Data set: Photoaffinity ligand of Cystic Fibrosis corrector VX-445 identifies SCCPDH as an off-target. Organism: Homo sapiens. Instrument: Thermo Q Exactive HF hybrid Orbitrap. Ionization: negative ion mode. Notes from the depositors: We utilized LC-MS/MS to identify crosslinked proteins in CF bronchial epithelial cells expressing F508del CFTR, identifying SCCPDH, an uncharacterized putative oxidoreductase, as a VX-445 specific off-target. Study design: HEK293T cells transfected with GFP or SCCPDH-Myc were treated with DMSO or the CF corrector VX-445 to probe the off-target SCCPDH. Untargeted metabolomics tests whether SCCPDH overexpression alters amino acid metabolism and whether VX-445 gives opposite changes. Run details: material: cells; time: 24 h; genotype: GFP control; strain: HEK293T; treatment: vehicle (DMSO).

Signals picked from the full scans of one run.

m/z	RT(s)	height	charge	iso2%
190.928	716	6.1e4	-	-
146.960	719	6.3e4	-	-
134.046	720	6.3e4	1	-
132.867	720	1.1e5	-	-
112.985	721	1.9e5	-	-
146.960	721	6.6e4	-	-
111.008	721	3.2e4	-	-
194.946	721	2.6e4	-	-
89.024	722	2.0e5	-	-
112.985	722	2.0e5	-	-
132.867	722	1.2e5	-	-
91.030	722	2.7e4	-	-
132.867	725	1.1e5	-	-
78.959	725	1.6e5	-	-
158.978	726	4.6e4	-	-
104.025	726	3.9e4	-	-
104.025	728	4.2e4	-	-
89.024	729	2.0e5	-	-
132.867	729	1.3e5	-	-
134.046	729	7.3e4	-	-
106.040	729	4.1e4	-	-
116.025	729	2.8e4	-	-
132.867	730	1.1e5	-	-
226.927	730	2.7e4	-	-
112.985	730	1.9e5	-	-
190.928	731	7.5e4	-	-
109.040	731	3.5e4	-	-
111.008	732	3.2e4	-	-
95.025	732	3.2e4	-	-
132.867	732	1.1e5	-	-
158.978	732	4.4e4	-	-
90.010	732	5.6e4	-	-
146.938	733	5.4e4	-	-
112.985	734	1.9e5	-	-
90.010	735	5.3e4	-	-
190.928	735	8.2e4	1	-
112.985	736	1.9e5	-	-
78.959	736	1.6e5	-	-
386.939	736	2.8e4	-	-
132.867	737	1.1e5	-	-
146.938	737	5.6e4	-	-
524.930	737	5.4e4	-	-
547.958	737	1.8e5	-	-
146.938	739	5.8e4	-	-
112.985	739	2.0e5	-	-
132.867	739	1.2e5	-	-
134.047	740	6.9e4	-	-
89.024	740	2.0e5	-	-
91.030	740	2.7e4	-	-
111.008	741	3.0e4	-	-
106.041	741	5.9e4	-	-
132.867	742	1.2e5	-	-
89.024	743	1.9e5	-	-
190.928	747	9.6e4	-	-
91.030	747	2.7e4	-	-
132.867	751	1.2e5	-	-
146.938	751	7.4e4	-	-
111.008	751	3.5e4	-	-
190.928	752	1.0e5	1	-
146.938	753	6.7e4	-	-
78.959	754	1.6e5	-	-
132.867	754	1.2e5	-	-
134.046	755	7.4e4	-	-
89.024	755	1.9e5	-	-
134.047	756	6.0e4	-	-
158.978	756	4.1e4	-	-
78.959	758	1.6e5	-	-
190.928	758	1.0e5	-	-
91.030	758	2.9e4	-	-
132.867	759	1.1e5	-	-
90.010	759	5.7e4	-	-
104.025	759	4.4e4	-	-
121.040	759	3.1e4	-	-
107.025	759	4.8e4	-	-
190.928	761	1.1e5	1	-
558.900	762	5.2e4	-	-
89.024	762	2.0e5	-	-
106.041	762	5.8e4	-	-
107.025	762	5.0e4	-	-
132.867	762	1.2e5	-	-
581.879	763	3.5e4	-	-
134.046	763	7.7e4	-	-
190.928	765	1.1e5	-	-
112.985	765	1.9e5	-	-
92.996	767	2.4e4	-	-
134.046	767	6.9e4	-	-
146.938	767	7.4e4	-	-
190.928	767	9.9e4	-	-
505.989	768	8.7e4	-	-
107.025	768	4.8e4	-	-
111.008	768	3.3e4	-	-
132.867	768	1.1e5	-	-
90.010	768	6.1e4	-	-
482.962	769	2.5e4	-	-
104.025	770	3.9e4	-	-
192.023	770	3.0e4	-	-
89.024	771	1.8e5	-	-
90.010	771	5.4e4	-	-
132.867	772	1.1e5	-	-
95.025	772	3.0e4	-	-
604.907	772	9.2e4	-	-
576.911	773	5.4e4	-	-
190.928	773	1.0e5	-	-
132.867	775	1.1e5	-	-
112.985	775	1.9e5	-	-
90.010	776	5.4e4	-	-
146.938	777	7.0e4	-	-
112.985	777	1.9e5	-	-
134.046	777	7.8e4	-	-
104.025	778	3.9e4	-	-
190.928	778	1.0e5	-	-
134.046	778	7.0e4	-	-
146.938	779	6.9e4	-	-
190.928	780	9.8e4	1	-
146.938	780	6.7e4	-	-
78.959	780	1.5e5	-	-
111.008	780	3.4e4	-	-
112.985	781	2.0e5	-	-
134.046	781	7.2e4	-	-
109.040	781	3.8e4	-	-
134.046	782	7.5e4	-	-
104.025	782	4.1e4	-	-
190.928	783	1.0e5	-	-
146.938	784	6.7e4	-	-
104.025	785	4.0e4	-	-
132.867	785	1.2e5	-	-
146.938	785	6.7e4	-	-
132.867	787	1.1e5	-	-
91.030	789	2.9e4	-	-
134.047	790	7.4e4	-	-
146.938	791	6.8e4	-	-
401.416	791	3.3e4	-	-
78.959	793	1.4e5	-	-
134.046	793	7.5e4	-	-
112.985	793	1.9e5	-	-
95.025	793	3.0e4	-	-
111.008	794	3.6e4	-	-
190.928	794	9.7e4	-	-
132.867	794	1.2e5	-	-
146.938	794	6.6e4	-	-
107.025	794	4.8e4	-	-
134.046	796	7.4e4	-	-
90.010	796	5.6e4	-	-
134.046	797	7.7e4	-	-
132.867	799	1.2e5	-	-
134.047	799	7.7e4	-	-
89.024	800	1.8e5	-	-
112.985	800	2.0e5	-	-
89.024	800	1.8e5	-	-
90.010	800	5.5e4	-	-
190.928	802	8.9e4	-	-
134.046	803	7.0e4	-	-
107.025	803	4.6e4	-	-
132.867	805	1.2e5	-	-
134.046	805	7.8e4	-	-
106.041	806	5.8e4	1	-
146.938	806	6.6e4	-	-
89.024	807	1.8e5	-	-
190.928	807	8.9e4	-	-
90.010	807	4.8e4	-	-
134.046	807	7.4e4	-	-
78.959	809	1.3e5	-	-
132.867	810	1.2e5	-	-
90.010	810	5.4e4	1	-
190.928	811	8.8e4	-	-
112.985	813	2.0e5	-	-
190.928	813	8.3e4	1	-
78.959	814	1.4e5	-	-
134.046	815	8.7e4	-	-
190.928	815	8.3e4	-	-
89.024	816	1.8e5	-	-
106.041	816	6.8e4	-	-
109.040	816	3.9e4	-	-
134.046	817	7.5e4	-	-
132.867	818	1.2e5	-	-
134.046	818	8.7e4	-	-
91.030	818	2.7e4	-	-
107.025	818	4.8e4	1	-
112.985	819	2.0e5	-	-
132.867	819	1.2e5	-	-
78.959	820	1.3e5	-	-
90.010	820	4.9e4	-	-
134.046	821	7.9e4	-	-
112.985	822	2.0e5	-	-
132.867	822	1.2e5	-	-
134.046	822	8.4e4	-	-
90.010	822	5.6e4	-	-
146.938	823	6.0e4	-	-
132.867	824	1.1e5	-	-
112.985	825	2.1e5	-	-
109.040	825	3.8e4	-	-
146.938	825	5.2e4	-	-
190.928	826	8.2e4	-	-
132.867	826	1.1e5	-	-
89.024	827	1.9e5	-	-
121.040	827	3.0e4	-	-
146.938	828	5.3e4	-	-
134.046	829	8.1e4	-	-
132.867	830	1.1e5	-	-
90.010	831	5.7e4	-	-
91.030	831	2.9e4	-	-
134.046	832	8.1e4	-	-
106.041	835	6.3e4	-	-
107.025	835	4.8e4	-	-
132.867	836	1.2e5	-	-
146.938	837	5.4e4	-	-
107.025	838	4.8e4	-	-
112.985	839	2.0e5	-	-
91.030	839	3.0e4	-	-
132.867	839	1.2e5	-	-
104.025	839	4.4e4	-	-
134.047	839	8.1e4	-	-
106.041	840	5.9e4	-	-
190.928	841	7.5e4	-	-
112.985	841	2.1e5	-	-
89.024	841	1.9e5	-	-
107.025	841	5.0e4	-	-
109.040	841	4.0e4	-	-
104.025	841	4.0e4	-	-
132.867	843	1.1e5	-	-
134.046	843	8.3e4	-	-
89.024	844	1.7e5	-	-
90.010	844	5.7e4	-	-
146.960	844	2.9e4	-	-
132.867	844	1.1e5	-	-
121.040	844	3.3e4	-	-
164.956	845	2.9e4	-	-
132.867	845	1.1e5	-	-
106.041	845	8.5e4	-	-
93.009	846	2.5e4	-	-
132.867	847	1.2e5	-	-
104.025	847	4.2e4	-	-
89.024	847	1.7e5	-	-
190.928	847	7.4e4	-	-
90.010	848	5.4e4	-	-
109.040	848	4.1e4	-	-
134.046	849	8.2e4	-	-
132.867	850	1.2e5	-	-
91.030	850	3.3e4	-	-
107.025	851	4.8e4	-	-
158.978	853	3.2e4	-	-
132.867	853	1.2e5	-	-
106.041	853	7.0e4	-	-
78.959	853	1.3e5	-	-
132.867	855	1.2e5	-	-
146.938	855	5.3e4	-	-
134.046	856	7.7e4	-	-
95.025	856	3.5e4	-	-
104.025	857	4.0e4	-	-
146.965	857	2.9e4	-	-
111.008	857	2.5e4	-	-
90.010	857	5.9e4	-	-
78.959	857	1.2e5	-	-
111.008	858	2.6e4	-	-
78.959	860	1.3e5	-	-
132.867	861	1.2e5	-	-
134.047	861	7.5e4	-	-
90.010	861	5.5e4	-	-
146.938	861	5.2e4	-	-
107.025	861	4.9e4	-	-
78.959	862	1.2e5	-	-
134.046	862	7.3e4	-	-
91.030	864	2.8e4	-	-
106.041	865	8.2e4	-	-
134.046	865	8.0e4	-	-
109.040	865	4.3e4	-	-
132.867	865	1.3e5	-	-
89.024	865	1.8e5	-	-
121.040	865	3.5e4	-	-
116.025	865	2.8e4	-	-
107.025	866	5.5e4	-	-
134.046	867	7.9e4	-	-
190.928	867	7.3e4	-	-
104.025	867	4.6e4	-	-
78.959	868	1.2e5	-	-
90.010	868	5.4e4	-	-
95.025	868	3.5e4	-	-
146.938	869	5.0e4	-	-
158.978	869	3.3e4	-	-
134.046	870	7.4e4	-	-
109.040	871	3.8e4	-	-
107.025	871	5.0e4	-	-
174.956	873	2.6e5	-	-
89.024	873	1.8e5	-	-
134.046	873	7.9e4	-	-
174.955	874	2.6e5	-	-
134.046	874	8.1e4	-	-
111.008	874	2.4e4	-	-
190.928	875	7.2e4	-	-
132.867	875	1.4e5	-	-
191.019	876	2.6e5	-	-
91.030	876	3.1e4	-	-
112.985	876	2.1e5	-	-
90.010	877	5.8e4	-	-
132.867	877	1.3e5	-	-
107.025	878	5.3e4	-	-
104.025	878	4.7e4	-	-
146.965	879	3.7e4	-	-
146.938	879	4.7e4	-	-
109.040	880	4.3e4	-	-
106.040	880	7.5e4	-	-
174.955	880	2.6e5	-	-
106.041	881	4.9e4	-	-
190.928	882	6.7e4	-	-
132.867	882	1.3e5	-	-
134.046	882	8.5e4	-	-
91.030	882	2.9e4	-	-
146.938	883	4.8e4	-	-
78.959	883	1.2e5	-	-
106.041	883	5.6e4	-	-
134.046	883	7.6e4	-	-
174.956	884	2.5e5	-	-
112.985	884	2.1e5	-	-
89.024	884	1.8e5	-	-
95.025	884	3.5e4	-	-
134.046	884	6.8e4	-	-
174.956	885	2.5e5	-	-
134.046	885	7.2e4	-	-
190.928	885	6.7e4	-	-
146.965	885	3.7e4	-	-
112.985	886	2.1e5	-	-
191.019	886	2.4e5	-	-
78.959	886	1.2e5	-	-
90.010	886	5.6e4	-	-
146.938	886	4.7e4	-	-
91.030	886	3.1e4	-	-
106.041	887	8.0e4	-	-
174.955	888	2.5e5	-	-
132.867	888	1.4e5	-	-
190.928	888	7.3e4	-	-
104.025	888	4.6e4	-	-
134.046	889	7.5e4	-	-
107.025	889	5.8e4	-	-
190.928	890	6.9e4	1	-
134.047	891	7.6e4	-	-
90.010	891	5.6e4	-	-
191.019	891	2.3e5	-	-
132.867	892	1.3e5	-	-
146.938	893	4.8e4	-	-
190.928	893	6.9e4	-	-
132.867	893	1.2e5	-	-
146.965	893	3.8e4	-	-
78.959	895	1.2e5	-	-
174.955	895	2.4e5	-	-
112.985	895	2.2e5	-	-
190.928	895	7.1e4	-	-
191.019	896	2.1e5	-	-
134.046	896	7.9e4	-	-
121.040	896	3.5e4	-	-
112.985	896	2.1e5	-	-
132.867	896	1.3e5	-	-
146.938	897	4.7e4	-	-
191.019	897	2.1e5	-	-
146.965	897	4.0e4	-	-
109.040	897	3.9e4	-	-
191.019	898	2.1e5	-	-
190.928	898	7.1e4	-	-
132.867	899	1.4e5	-	-
107.025	899	5.3e4	-	-
191.019	900	2.1e5	-	-
106.040	900	8.2e4	-	-
89.024	901	1.9e5	-	-
134.046	901	7.8e4	-	-
112.985	901	2.2e5	-	-
89.024	902	1.6e5	-	-
174.956	903	2.3e5	-	-
134.046	903	8.6e4	-	-
90.010	903	5.9e4	-	-
191.019	904	2.1e5	-	-
190.928	904	7.1e4	1	-
134.046	904	7.9e4	-	-
109.040	904	4.3e4	-	-
91.030	904	3.3e4	-	-
116.025	904	2.7e4	-	-
90.010	906	5.1e4	-	-
174.955	906	2.4e5	-	-
146.938	906	4.9e4	-	-
107.025	907	5.4e4	-	-
146.965	907	4.5e4	-	-
112.985	908	2.1e5	-	-
121.040	908	3.2e4	-	-
174.955	908	2.4e5	-	-
190.928	908	7.1e4	-	-
89.024	908	1.7e5	-	-
134.046	909	7.8e4	-	-
106.041	910	7.4e4	-	-
174.955	910	2.3e5	-	-
191.019	910	2.0e5	-	-
190.928	910	6.8e4	-	-
134.046	911	7.9e4	-	-
89.024	912	1.8e5	-	-
78.959	913	1.1e5	-	-
146.965	913	4.3e4	-	-
190.928	913	7.4e4	1	-
89.024	914	1.8e5	-	-
104.025	914	4.6e4	-	-
112.985	914	2.2e5	-	-
78.959	914	1.1e5	-	-
90.010	915	5.7e4	-	-
146.965	915	4.3e4	-	-
